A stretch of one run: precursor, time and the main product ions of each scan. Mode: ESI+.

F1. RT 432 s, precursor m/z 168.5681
Major: 148.018 97.008 130.007 84.960 120.023 78.998 138.991 88.982 127.123. Minor: 146.961 111.995 86.019 121.000 128.950 102.013 125.002 102.990 114.044 150.013 128.018 162.006 56.967 105.039 93.984.

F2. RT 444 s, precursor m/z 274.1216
Major: 251.105 234.950 233.095 248.123. Minor: 252.961 215.086 229.027 252.109 57.072 127.111 249.126 235.168 226.965 210.949 216.941 97.101 192.939 223.075 55.056 209.059 81.072 84.960 198.929.

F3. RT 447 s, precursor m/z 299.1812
Major: 251.106 157.060 299.182 178.056 240.231 186.054 233.095 177.049. Minor: 258.119 148.055 169.051 295.103 252.110 274.121 215.084 57.072 254.958 250.938 203.122 158.060 91.055 213.967 241.064 236.951 139.049 234.909 84.960 226.965 206.916 249.114 168.043 179.056 190.952 259.117 208.957 195.058.

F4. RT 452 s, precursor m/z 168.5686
Major: 97.008 148.018 130.007 120.023 78.998 88.982 84.960. Minor: 86.019 138.991 127.122 125.003 128.950 111.995 146.961 121.000 102.990 72.082 56.967 114.044 102.014.

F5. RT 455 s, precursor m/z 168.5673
Major: 148.018 97.008 130.007 78.998 120.024 127.123 84.961 88.982 138.991 111.995 86.019. Minor: 121.000 128.950 146.960 125.003 102.014 114.044 102.990 72.082 106.992.

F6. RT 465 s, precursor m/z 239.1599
Major: 157.060 148.055 199.995. Minor: 139.049 176.979 194.989 203.124 195.043 57.072 149.022 91.054 166.065 158.970 150.014.

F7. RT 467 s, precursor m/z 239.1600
Major: 157.060 148.055 199.996. Minor: 176.979 194.990 139.050 203.123 57.072 158.968 149.022 91.055 150.013 81.072 140.959 181.984 130.044.

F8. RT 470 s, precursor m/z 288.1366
Major: 265.121 247.111 262.138. Minor: 266.125 229.100 157.060 69.071 81.071 57.072 141.127 237.089 139.111 263.141 71.087 288.138 121.102 93.070 215.021 223.073.

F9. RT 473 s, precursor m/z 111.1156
Major: 69.071 55.056 71.061. Minor: 57.072 53.041 96.010 70.075 91.001 87.004 81.071.

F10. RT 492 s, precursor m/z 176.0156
Major: 97.008 125.002 106.992 116.976 78.998 148.018. Minor: 143.012 152.997 134.059 130.007 122.018 150.013 99.004 59.051 176.013 120.023 88.982 158.002 134.986 63.004 123.023 88.014 72.987.

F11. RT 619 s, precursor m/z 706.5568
Major: 704.562 184.072 173.132 406.330 255.209 357.242 407.334 89.062 133.085 378.339 253.195. Minor: 257.225 446.349 215.125 607.407 109.101 478.356 425.213 326.375 355.230 447.350 359.257 437.198 339.345 479.363 428.336 552.337.

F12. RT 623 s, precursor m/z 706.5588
Major: 173.131 184.072 406.330 255.208 253.192 607.403 704.563 446.354 378.333 133.086 478.356 271.206 357.243 89.059 407.244 379.322 57.071 428.335 211.146 355.228 217.107 496.368 273.219 427.247 391.250 551.337.

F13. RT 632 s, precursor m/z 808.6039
Major: 806.617 184.072. Minor: 504.372 522.385 406.332 313.275 703.545 505.379 144.102 437.194 100.113 326.376.

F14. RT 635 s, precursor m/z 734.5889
Major: 732.596. Minor: 184.072.

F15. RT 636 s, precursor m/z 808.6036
Major: 184.072 806.616 504.373 522.386 471.315 406.329 311.255. Minor: 703.550 144.101 338.341 407.335.

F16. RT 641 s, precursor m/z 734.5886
Major: 732.596 393.299 394.302. Minor: 184.072 338.341 406.330 74.098 173.131 361.306 89.060.

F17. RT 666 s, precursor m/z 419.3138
Major: 149.023 71.087 57.072 85.102. Minor: 167.033 150.026.

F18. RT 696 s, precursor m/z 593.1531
Major: 355.071 239.094 299.061 91.058 285.009 373.081 356.072 303.020 167.054 357.069 221.084 418.998. Minor: 149.045 281.050 266.998 240.095 344.976 73.048 300.062 286.009 304.020 225.042 301.059 147.065 89.060 400.989 415.039 241.092 133.085 419.998 173.076 590.439 109.067 591.396.

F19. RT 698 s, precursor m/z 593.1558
Major: 355.070 239.094 91.058 299.061 285.009 303.021 373.082 167.054 221.083 357.069 418.999. Minor: 266.998 300.063 313.274 339.290 281.051 149.044 89.061 240.094 591.398 415.039 109.069 225.042 133.085 590.440 147.065 73.048 400.989 344.977 158.153 241.093 420.997 589.436 95.086 168.057 287.007.

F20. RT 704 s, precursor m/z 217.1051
Major: 217.103 215.124. Minor: 95.086.

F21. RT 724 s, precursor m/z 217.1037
Major: 217.103 215.124.

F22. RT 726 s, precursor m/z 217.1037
Major: 217.104 215.124.

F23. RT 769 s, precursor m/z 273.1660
Major: 273.166 180.080 271.150. Minor: 167.072 106.066 247.121 258.112 168.077 198.113 90.093 255.169 182.090 57.072 85.103.

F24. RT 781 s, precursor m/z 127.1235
Major: 72.082 55.056 57.072 127.123 60.046 69.071. Minor: 82.066 46.068 86.097 99.093.

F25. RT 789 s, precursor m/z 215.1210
Major: 215.124. Minor: 57.072 213.109 46.068 172.168 71.087 83.051 90.066 99.081 55.058 136.108 95.088 118.068 128.107 157.101.

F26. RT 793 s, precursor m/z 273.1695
Major: 273.166 180.079 271.188. Minor: 167.072 106.066 198.116 247.124 58.067 168.077 108.077 258.114 89.061 81.072 137.132 55.056 94.066 219.213 97.067.

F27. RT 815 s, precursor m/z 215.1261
Major: 215.124. Minor: 213.108 172.169 57.071 46.068 74.062 95.085 56.052 86.095 83.052 173.210.

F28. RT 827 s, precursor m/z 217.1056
Major: 215.124 217.104. Minor: 215.256.

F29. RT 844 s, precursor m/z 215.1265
Major: 215.124. Minor: 213.109 57.072 46.068 172.169 71.088 114.091 67.055 98.094 142.121 154.122 157.088.

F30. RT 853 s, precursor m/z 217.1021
Major: 215.124 217.103.

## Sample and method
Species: Taonia atomaria
MS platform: LCMS-qTOF
Preparation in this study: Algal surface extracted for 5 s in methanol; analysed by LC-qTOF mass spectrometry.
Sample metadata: material: algal surface extract; extract: methanol, 5 s surface dip
Study: Taonia atomaria EMPREINTES project
Keywords: Seaweed Surface Metabolomics
